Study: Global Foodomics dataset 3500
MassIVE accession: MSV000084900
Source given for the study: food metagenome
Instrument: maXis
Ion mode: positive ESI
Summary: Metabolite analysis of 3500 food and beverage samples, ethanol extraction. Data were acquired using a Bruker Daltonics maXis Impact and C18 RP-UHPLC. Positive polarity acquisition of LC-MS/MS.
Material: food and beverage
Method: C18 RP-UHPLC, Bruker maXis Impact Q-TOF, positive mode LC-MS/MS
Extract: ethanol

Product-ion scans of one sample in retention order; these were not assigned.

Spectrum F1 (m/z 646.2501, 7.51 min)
main peaks: 189.090 469.164
other peaks: 147.079 190.094 191.104 215.104 255.063 267.065 321.111 443.149 470.168 589.185 590.191 646.251

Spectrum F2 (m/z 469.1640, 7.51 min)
main peaks: 189.091 215.105 255.064 267.063 269.078 281.080 293.078 469.166
other peaks: 173.059 197.095 216.107 253.084 268.067 282.083

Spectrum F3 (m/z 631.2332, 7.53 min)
main peaks: 189.090 429.133 430.137 631.234
other peaks: 147.080 190.093 215.104 267.063 431.145 455.147

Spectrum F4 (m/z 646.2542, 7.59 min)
main peaks: 189.090 321.112 445.163 446.167 643.230
other peaks: 123.043 322.112 323.124 333.110 337.141 443.152 589.187 644.234 646.252

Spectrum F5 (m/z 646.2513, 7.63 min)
main peaks: 123.044 189.090 321.111 333.113 445.164 446.169 523.211 535.211 643.227 646.253
other peaks: 322.116 524.213 589.183 644.232

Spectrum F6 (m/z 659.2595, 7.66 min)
main peaks: 189.090 309.111 335.091 336.094 351.121 352.126 439.117
other peaks: 190.094 310.114 321.112 349.104 440.120 457.128 641.214

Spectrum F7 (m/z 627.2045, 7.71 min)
main peaks: 624.033 627.203
other peaks: 189.089 321.115 401.140 429.136 542.011 625.031

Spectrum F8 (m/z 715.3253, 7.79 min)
main peaks: 189.089 321.112 573.492 575.505 576.513 577.520 578.516
other peaks: 184.071 337.143 337.274 389.172 574.491 659.271 713.308

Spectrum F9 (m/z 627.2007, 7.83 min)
main peaks: 624.033 627.201
other peaks: 184.069 542.011 571.137 572.140 623.014 625.036

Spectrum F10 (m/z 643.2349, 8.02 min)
main peaks: 189.090 643.233
other peaks: 215.106 319.091 321.106 333.107 337.144 441.129 442.136 455.146 467.150 587.175 641.224

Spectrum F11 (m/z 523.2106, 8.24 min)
main peaks: 189.089 321.112 322.116 523.210
other peaks: 147.077 184.072 190.095 216.112 319.129 337.206 347.125 348.130 495.215 507.184

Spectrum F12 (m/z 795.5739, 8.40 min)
main peaks: 146.980 184.072
other peaks: 86.094 185.074 502.326 601.527 623.494 624.505 747.488 748.493 780.554 784.587 785.595

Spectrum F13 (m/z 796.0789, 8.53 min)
main peaks: 146.980 184.072
other peaks: 185.075 502.333 504.342 601.522 623.502 747.495 748.505 780.553 784.589 785.592

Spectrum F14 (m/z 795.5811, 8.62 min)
main peaks: 184.072
other peaks: 146.983 185.075 502.325 601.518 623.500 747.496 748.496 780.546 784.584

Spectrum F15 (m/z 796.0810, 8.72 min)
main peaks: 184.072
other peaks: 146.981 185.076 502.327 623.500 747.498 784.587

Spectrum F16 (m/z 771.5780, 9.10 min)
main peaks: 184.072 629.551 630.554
other peaks: 185.074 631.560

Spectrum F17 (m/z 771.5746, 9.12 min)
main peaks: 184.072 629.551 630.555
other peaks: 185.075 631.556

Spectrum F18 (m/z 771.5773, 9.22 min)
main peaks: 184.072 629.551 630.555
other peaks: 185.075 631.559

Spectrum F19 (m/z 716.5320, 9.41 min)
main peaks: 184.072 575.503 576.505 577.519 578.528
other peaks: 123.117 239.234 263.236 265.251 313.271 337.275 599.503 600.510 621.469

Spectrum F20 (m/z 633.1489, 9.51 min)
main peaks: 357.068 633.151
other peaks: 223.061 225.061 282.051 286.010 287.008 288.002 299.068 300.064 355.069 356.070 358.062 373.098

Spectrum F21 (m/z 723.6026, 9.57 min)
main peaks: 723.602
other peaks: 184.072 599.508

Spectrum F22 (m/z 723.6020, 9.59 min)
main peaks: 723.603
other peaks: 184.072 460.360 461.362 474.372 579.526 599.508 721.477

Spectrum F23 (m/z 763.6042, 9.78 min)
main peaks: 184.072
other peaks: 185.075 575.505

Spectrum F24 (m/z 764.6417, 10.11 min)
main peaks: 184.072 764.641
other peaks: 185.075 502.411 577.520 762.608

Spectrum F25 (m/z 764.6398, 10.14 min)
main peaks: 184.072 764.642
other peaks: 185.076 500.394 502.411 577.517 762.608

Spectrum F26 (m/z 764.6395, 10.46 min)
main peaks: 184.072 764.642
other peaks: 146.980 185.075 236.147 498.379 500.396 502.410 705.484 762.606

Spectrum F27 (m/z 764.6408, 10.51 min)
main peaks: 184.072 764.641
other peaks: 146.980 185.076 236.148 498.380 500.394 501.397 502.410 762.607

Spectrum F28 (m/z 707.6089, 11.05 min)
main peaks: 707.607
other peaks: 589.514 705.586

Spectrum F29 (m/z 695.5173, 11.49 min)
main peaks: 120.966 575.505 576.506 577.519 597.486 598.491 599.499 695.517
other peaks: 123.116 311.292 578.515 600.502 601.516

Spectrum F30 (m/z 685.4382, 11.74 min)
main peaks: 685.437

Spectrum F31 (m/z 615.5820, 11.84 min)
main peaks: 615.580

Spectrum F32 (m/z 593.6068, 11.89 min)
main peaks: 310.312 311.313 327.338
other peaks: 309.326 328.349 593.608

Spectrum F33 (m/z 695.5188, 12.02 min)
main peaks: 311.293 695.518
other peaks: 120.963 239.237 559.516 560.524 575.516 576.519 577.515 597.483 598.493 599.503 600.508

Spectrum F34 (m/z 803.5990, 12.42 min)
main peaks: 187.036 639.548 640.553 803.594
other peaks: 188.039 641.560

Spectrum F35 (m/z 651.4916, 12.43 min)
main peaks: 651.491
other peaks: 649.587

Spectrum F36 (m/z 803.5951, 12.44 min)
main peaks: 187.036 639.549 640.551 803.597
other peaks: 188.038 641.549

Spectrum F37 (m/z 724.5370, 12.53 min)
main peaks: 685.435 686.439 724.539
other peaks: 148.998 460.364 575.504 597.486 601.518 603.533 604.533 623.501 624.508 625.510 721.473

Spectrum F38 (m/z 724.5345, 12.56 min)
main peaks: 148.998 685.433 686.440 724.541
other peaks: 120.964 263.239 575.505 597.487 601.529 603.533 604.542 623.507 625.509 721.483

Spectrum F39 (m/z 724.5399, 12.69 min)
main peaks: 685.435 724.540
other peaks: 148.996 460.360 575.504 597.490 598.485 603.528 623.507 625.512 626.520 686.441 687.448 721.485

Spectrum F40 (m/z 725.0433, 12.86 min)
main peaks: 685.435 725.040
other peaks: 148.996 467.257 575.514 597.487 598.492 603.536 625.519 626.521 686.439 687.440 721.474 723.493

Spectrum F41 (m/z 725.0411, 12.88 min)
main peaks: 685.438 723.494 725.042
other peaks: 148.995 575.508 576.512 597.486 598.486 602.522 603.534 623.500 626.521 686.433 687.440

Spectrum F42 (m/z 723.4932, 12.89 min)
main peaks: 120.965 148.997 575.509 597.487 601.528 603.536 623.504 625.516 626.526 685.435 686.433 723.497
other peaks: 576.505 721.462

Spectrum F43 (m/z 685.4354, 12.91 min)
main peaks: 685.437
other peaks: 685.344

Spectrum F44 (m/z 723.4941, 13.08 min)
main peaks: 120.965 148.997 597.485 600.503 601.521 603.534 623.498 625.516 626.522 685.435 686.441 720.463 721.470 723.495
